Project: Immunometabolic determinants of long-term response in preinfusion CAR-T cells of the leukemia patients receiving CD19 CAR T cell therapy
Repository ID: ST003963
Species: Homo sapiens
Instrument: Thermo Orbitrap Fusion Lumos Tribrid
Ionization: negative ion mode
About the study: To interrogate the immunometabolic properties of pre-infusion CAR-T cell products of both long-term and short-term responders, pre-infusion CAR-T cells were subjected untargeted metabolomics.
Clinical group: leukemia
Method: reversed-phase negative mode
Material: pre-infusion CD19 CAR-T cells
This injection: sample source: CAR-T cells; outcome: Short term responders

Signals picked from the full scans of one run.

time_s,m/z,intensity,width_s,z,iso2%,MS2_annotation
3,188.913,5.9e5,2,-,-,
3,202.058,4.5e5,4,-,-,
3,308.864,2.9e6,6,1,5,
3,262.859,5.2e5,6,-,-,
3,406.794,4.3e5,6,1,-,
4,336.859,1.2e7,7,1,11,
4,190.929,1.1e7,11,1,1,
4,146.939,7.5e6,12,1,1,
4,482.790,4.6e6,6,1,25,
4,554.720,4.3e6,6,1,25,
4,408.789,2.3e6,6,1,12,
4,334.864,1.5e6,7,-,-,
4,102.949,1.4e6,11,1,-,
4,552.725,1.1e6,6,1,-,
4,187.929,1.0e6,6,-,-,
4,123.947,9.8e5,14,-,-,
4,202.090,8.8e5,7,-,-,
4,480.794,8.7e5,6,-,-,
4,333.860,7.4e5,6,-,-,
4,700.651,7.2e5,6,1,43,
4,188.934,7.1e5,11,-,-,
4,481.793,6.7e5,6,-,-,
4,476.777,6.5e5,8,1,18,
4,143.939,5.8e5,6,-,-,
4,202.093,5.4e5,16,-,-,
4,340.836,5.4e5,7,-,-,
4,202.088,4.7e5,2,-,-,
4,144.944,4.1e5,13,-,-,
4,558.717,4.0e5,6,1,-,
7,326.831,7.6e5,11,1,30,
7,180.900,5.7e5,18,-,-,
9,453.787,8.3e5,15,1,-,
12,112.999,4.6e5,15,-,-,
14,307.856,2.1e6,30,-,-,
14,134.047,1.8e6,47,1,-,Adenine; C5H5N5 [M-H]-
15,117.929,4.1e5,5,-,-,
16,202.090,5.7e5,20,-,-,
17,123.947,4.8e5,3,-,-,
18,498.784,5.9e5,31,-,-,
19,132.868,4.3e5,19,-,-,
20,123.947,4.2e5,4,-,-,
27,225.897,1.3e6,28,-,-,
30,215.868,5.5e5,23,-,-,
32,235.926,5.8e6,39,-,-,
32,207.931,2.4e6,38,1,-,
32,145.931,1.6e6,38,1,-,
42,352.854,1.3e6,30,-,-,
43,117.929,8.6e5,35,-,-,
43,261.851,7.5e5,26,1,3,
43,116.929,7.0e6,34,1,3,
44,173.926,6.3e5,20,-,-,
45,129.937,5.3e5,20,-,-,
45,115.921,7.4e5,17,1,4,
45,144.924,4.4e5,22,-,-,
47,159.980,6.6e5,7,-,-,
47,304.909,4.9e5,6,1,53,
48,174.956,2.9e6,7,1,-,
48,158.979,5.8e6,7,-,-,
48,272.959,2.9e6,5,1,28,
48,288.937,1.5e6,6,1,12,
48,275.906,1.4e6,6,1,13,
48,130.984,1.3e6,7,1,14,
48,402.917,5.7e5,5,1,26,
48,389.887,4.9e5,5,1,28,
48,230.909,4.6e5,6,1,14,
49,160.976,8.2e5,7,1,3,
49,178.978,4.2e5,6,-,-,
49,206.972,4.2e5,6,-,-,
50,411.882,4.5e5,2,-,-,
50,408.934,4.4e5,2,-,-,
50,362.942,3.1e6,3,1,13,
50,226.966,2.1e6,3,1,14,
50,294.954,1.7e6,3,1,12,
50,430.929,1.2e6,3,-,-,
50,378.919,8.3e5,3,-,-,
50,371.902,6.8e5,5,-,-,
50,242.944,6.3e5,3,-,-,
50,446.906,6.2e5,3,-,-,
50,310.932,4.5e5,3,-,-,
51,566.904,1.2e6,3,1,17,
51,498.917,1.0e6,3,1,15,
51,634.892,8.9e5,3,1,17,
51,394.891,8.7e5,5,-,-,
51,439.889,8.0e5,5,1,-,
51,702.880,7.0e5,3,1,-,
51,514.894,6.8e5,3,-,-,
51,582.881,6.7e5,2,-,-,
51,507.877,6.5e5,5,-,-,
51,650.869,5.8e5,2,-,-,
51,770.867,5.5e5,2,-,-,
51,718.857,5.2e5,3,-,-,
51,365.886,5.0e5,10,-,-,
51,342.873,4.5e5,4,-,-,
51,410.861,4.2e5,4,-,-,
51,643.852,4.0e5,5,-,-,
52,815.859,4.1e5,2,-,-,
53,178.291,7.3e5,3,-,-,
53,202.088,2.9e6,4,-,-,
54,860.849,1.3e7,5,1,4,
54,1064.813,4.7e6,4,1,-,
